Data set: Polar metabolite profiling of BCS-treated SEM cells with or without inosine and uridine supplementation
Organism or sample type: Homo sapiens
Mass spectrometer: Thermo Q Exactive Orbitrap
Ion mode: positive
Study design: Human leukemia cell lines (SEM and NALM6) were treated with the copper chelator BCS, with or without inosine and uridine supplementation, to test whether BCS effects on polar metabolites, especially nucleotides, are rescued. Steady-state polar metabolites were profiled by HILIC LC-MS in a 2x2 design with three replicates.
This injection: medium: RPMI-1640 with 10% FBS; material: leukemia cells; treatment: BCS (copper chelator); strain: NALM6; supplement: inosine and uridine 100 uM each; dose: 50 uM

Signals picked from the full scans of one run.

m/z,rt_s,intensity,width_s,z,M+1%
243.074,630,2.7e5,26,-,-
225.016,630,2.4e5,15,-,-
261.037,630,2.3e5,16,-,-
205.082,630,1.5e5,15,-,-
375.114,630,1.0e5,12,-,-
308.090,630,8.0e4,12,-,-
237.164,630,7.8e4,19,-,-
184.007,630,7.5e4,13,-,-
228.232,631,6.5e4,18,-,-
387.033,632,1.9e5,22,-,-
744.082,632,8.5e4,6,-,-
469.000,632,8.1e4,21,-,-
200.184,632,6.6e4,15,-,-
294.115,632,6.4e4,15,-,-
403.118,632,6.2e4,19,-,-
360.113,633,9.7e5,15,1,12
307.065,633,6.8e5,16,1,14
172.060,633,2.0e5,16,-,-
314.146,633,8.4e4,195,-,-
433.331,633,8.0e4,9,-,-
477.368,633,7.9e4,230,-,-
463.089,633,7.6e4,11,-,-
948.709,633,7.4e4,11,-,-
349.074,633,7.0e4,8,-,-
485.054,633,6.1e4,8,-,-
365.069,634,1.0e6,15,-,-
246.985,634,8.4e5,57,1,8
305.097,634,3.4e5,15,-,-
327.079,634,1.4e5,18,-,-
390.064,634,7.7e4,16,-,-
361.037,634,7.3e4,13,-,-
463.071,636,1.0e5,37,-,-
128.107,636,6.7e4,19,-,-
162.040,636,6.3e4,9,-,-
502.243,636,6.0e4,26,-,-
381.042,637,2.3e5,15,-,-
470.114,637,2.0e5,23,-,-
269.211,637,7.7e4,19,-,-
462.992,638,3.2e5,30,-,-
299.087,638,1.6e5,19,-,-
329.047,638,9.8e4,28,-,-
134.118,638,7.0e4,19,-,-
167.034,638,6.6e4,16,-,-
328.109,638,5.8e4,7,-,-
310.310,638,5.6e4,5,-,-
187.000,639,3.9e5,16,-,-
265.055,639,9.1e4,15,-,-
260.197,639,6.8e4,12,-,-
154.086,639,6.3e4,13,-,-
484.276,640,3.1e5,16,1,21
263.087,640,2.9e5,15,-,-
208.982,640,1.7e5,18,-,-
140.995,640,1.5e5,19,-,-
189.196,640,8.9e4,83,-,-
299.037,640,8.5e4,14,-,-
106.086,640,7.2e4,20,-,-
131.034,640,6.7e4,8,-,-
435.076,640,6.2e4,8,-,-
447.018,641,5.9e5,29,1,15
475.069,641,1.8e5,18,-,-
196.982,641,8.9e4,22,-,-
438.221,641,7.7e4,26,-,-
506.257,641,7.5e4,113,-,-
458.307,641,6.9e4,20,-,-
570.457,641,6.4e4,26,-,-
290.145,643,4.2e5,14,-,-
88.112,643,2.2e5,114,-,-
446.022,643,1.5e5,30,-,-
157.074,643,9.7e4,48,-,-
461.996,643,9.2e4,26,-,-
397.165,643,7.2e4,28,-,-
262.139,643,7.1e4,7,-,-
183.102,643,6.3e4,22,-,-
112.050,643,5.7e4,7,-,-
368.315,643,5.3e4,5,-,-
404.025,644,2.7e5,18,-,-
376.134,644,1.9e5,12,-,-
334.984,644,1.1e5,28,-,-
451.119,644,9.3e4,26,-,-
442.099,644,6.8e4,11,-,-
257.076,645,1.0e6,5,-,-
232.081,645,9.2e5,5,-,-
319.077,645,9.0e5,5,-,-
249.108,645,8.6e5,5,-,-
275.087,645,7.7e5,5,-,-
296.097,645,6.1e5,5,-,-
303.082,645,5.3e5,5,-,-
185.092,645,5.1e5,5,-,-
505.070,645,4.4e5,5,-,-
213.087,645,4.3e5,7,-,-
247.093,645,4.1e5,6,-,-
415.098,645,4.0e5,7,-,-
195.077,645,2.4e5,7,-,-
618.448,645,1.9e5,33,-,-
167.074,645,1.5e5,8,-,-
288.071,645,1.3e5,11,-,-
245.077,645,1.2e5,13,-,-
415.028,645,1.2e5,18,-,-
126.022,645,1.0e5,11,-,-
212.106,645,9.8e4,105,-,-
333.085,645,8.7e4,9,-,-
447.074,645,7.8e4,14,-,-
196.060,645,7.5e4,68,-,-
280.100,645,6.0e4,12,-,-
358.367,645,5.6e4,8,-,-
330.029,646,2.4e5,30,-,-
113.023,646,8.8e4,13,-,-
181.008,647,4.5e5,32,-,-
249.071,647,1.6e5,18,-,-
758.567,647,8.0e4,37,-,-
350.326,647,7.7e4,121,-,-
137.065,647,7.2e4,11,-,-
142.086,647,6.8e4,206,-,-
408.006,647,5.8e4,19,-,-
154.044,647,5.7e4,11,-,-
313.064,648,1.9e5,13,-,-
354.083,648,1.3e5,18,-,-
409.059,648,9.2e4,12,-,-
705.796,648,9.1e4,19,-,-
152.071,648,6.7e4,68,-,-
291.082,650,2.2e5,15,-,-
412.389,650,1.8e5,206,-,-
482.997,650,1.2e5,26,-,-
560.126,650,9.9e4,22,-,-
404.103,650,8.3e4,8,-,-
214.032,650,8.0e4,43,-,-
384.295,650,7.6e4,43,-,-
292.066,650,6.8e4,12,-,-
823.427,650,6.8e4,12,-,-
237.164,650,6.6e4,19,-,-
155.082,650,6.3e4,9,-,-
340.080,651,5.7e5,11,1,12
333.043,651,3.4e5,43,-,-
706.225,651,3.1e5,60,-,-
427.100,651,2.1e5,32,-,-
230.027,651,1.6e5,40,-,-
428.384,651,1.3e5,202,-,-
359.058,651,7.5e4,22,-,-
112.087,651,5.6e4,15,-,-
238.038,652,9.2e5,12,1,6
870.307,652,9.1e4,12,-,-
186.124,652,7.3e4,30,-,-
349.016,652,6.9e4,12,-,-
426.103,652,6.6e4,23,-,-
143.045,652,6.3e4,9,-,-
454.119,652,6.0e4,7,-,-
204.050,652,5.6e4,9,-,-
247.088,652,5.0e4,14,-,-
617.947,653,5.4e5,51,-,-
291.032,653,2.8e5,14,-,-
445.110,653,1.0e5,23,-,-
155.010,653,6.3e4,34,-,-
160.097,653,6.3e4,58,-,-
389.032,653,5.8e4,6,-,-
752.514,653,5.4e4,7,-,-
340.348,653,5.0e4,11,-,-
746.098,654,2.5e5,15,1,34
338.071,654,2.2e5,22,-,-
450.066,654,1.3e5,23,-,-
392.062,654,1.0e5,35,-,-
598.000,654,7.5e4,19,-,-
144.029,654,6.9e4,37,-,-
364.098,655,4.4e5,13,-,-
477.085,655,2.4e5,34,-,-
432.055,655,1.4e5,15,-,-
444.079,655,1.3e5,16,-,-
449.034,655,1.1e5,12,-,-
740.010,655,1.1e5,11,-,-
321.045,655,6.7e4,13,-,-
705.939,657,2.6e5,18,-,-
303.032,657,2.4e5,14,-,-
233.027,657,2.1e5,18,-,-
368.082,657,7.3e4,15,-,-
164.085,658,1.7e5,56,-,-
211.019,658,9.6e4,13,-,-
152.034,658,9.6e4,14,-,-
529.080,658,6.9e4,18,-,-
164.091,658,6.8e4,34,-,-
246.001,658,6.8e4,18,-,-
142.050,658,6.1e4,60,-,-
157.080,659,4.8e5,63,1,20
110.071,659,3.8e5,67,-,-
174.998,659,1.2e5,18,-,-
345.042,659,9.7e4,32,-,-
320.108,659,7.2e4,9,-,-
458.307,659,7.1e4,222,-,-
307.077,660,5.4e5,13,1,12
229.045,660,1.5e5,18,-,-
507.098,660,1.4e5,20,-,-
255.008,660,6.1e4,11,-,-
169.086,660,6.0e4,161,-,-
228.232,660,4.9e4,12,-,-
128.107,661,7.8e4,69,-,-
172.060,661,6.4e4,15,-,-
294.115,661,5.8e4,31,-,-
618.072,663,5.4e5,50,-,-
706.511,663,2.0e5,29,-,-
388.048,663,1.2e5,16,-,-
706.654,663,1.1e5,48,-,-
82.014,663,1.0e5,26,-,-
